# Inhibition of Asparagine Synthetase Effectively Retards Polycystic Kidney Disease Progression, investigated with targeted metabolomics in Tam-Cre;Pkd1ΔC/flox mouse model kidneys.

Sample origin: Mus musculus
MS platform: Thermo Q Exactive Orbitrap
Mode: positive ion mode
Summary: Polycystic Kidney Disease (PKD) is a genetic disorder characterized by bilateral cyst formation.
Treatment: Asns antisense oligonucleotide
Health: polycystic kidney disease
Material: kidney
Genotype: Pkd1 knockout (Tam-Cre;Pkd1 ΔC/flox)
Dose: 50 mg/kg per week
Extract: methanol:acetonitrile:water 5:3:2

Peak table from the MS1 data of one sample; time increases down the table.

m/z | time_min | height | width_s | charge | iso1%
332.243 | 1.86 | 4.0e5 | 1 | - | -
166.106 | 1.86 | 3.8e5 | 1 | - | -
315.144 | 1.86 | 3.0e5 | 1 | - | -
135.081 | 1.86 | 2.4e5 | 2 | - | -
90.008 | 1.86 | 1.5e5 | 2 | - | -
169.086 | 1.86 | 1.4e5 | 8 | - | -
492.187 | 1.86 | 1.4e5 | 1 | - | -
184.133 | 1.86 | 1.3e5 | 2 | - | -
184.097 | 1.86 | 1.1e5 | 1 | - | -
246.170 | 1.86 | 9.6e4 | 2 | - | -
367.175 | 1.86 | 9.2e4 | 2 | - | -
272.149 | 1.86 | 8.4e4 | 2 | - | -
211.097 | 1.86 | 7.4e4 | 2 | - | -
297.144 | 1.87 | 1.1e6 | 1 | - | -
288.217 | 1.87 | 8.6e5 | 1 | - | -
244.154 | 1.87 | 7.7e5 | 2 | 1 | 12
400.269 | 1.87 | 5.4e5 | 1 | - | -
301.162 | 1.87 | 4.7e5 | 1 | - | -
325.212 | 1.87 | 3.5e5 | 1 | - | -
99.014 | 1.87 | 3.2e5 | 1 | - | -
169.122 | 1.87 | 2.9e5 | 5 | - | -
394.058 | 1.87 | 2.8e5 | 1 | - | -
338.163 | 1.87 | 2.3e5 | 2 | - | -
243.159 | 1.87 | 2.2e5 | 2 | - | -
364.179 | 1.87 | 1.6e5 | 2 | - | -
224.059 | 1.87 | 1.5e5 | 2 | - | -
171.102 | 1.87 | 1.5e5 | 5 | - | -
267.134 | 1.87 | 1.4e5 | 1 | - | -
396.059 | 1.87 | 1.4e5 | 1 | - | -
172.133 | 1.87 | 1.3e5 | 2 | - | -
250.144 | 1.87 | 1.2e5 | 2 | - | -
261.170 | 1.87 | 1.2e5 | 1 | - | -
232.097 | 1.87 | 1.1e5 | 1 | - | -
238.108 | 1.87 | 9.7e4 | 1 | - | -
284.149 | 1.87 | 7.7e4 | 2 | - | -
269.175 | 1.87 | 7.0e4 | 5 | - | -
248.168 | 1.87 | 9.8e5 | 1 | - | -
287.633 | 1.87 | 4.7e5 | 3 | 2 | 28
287.196 | 1.87 | 4.0e5 | 1 | - | -
208.097 | 1.87 | 3.3e5 | 2 | - | -
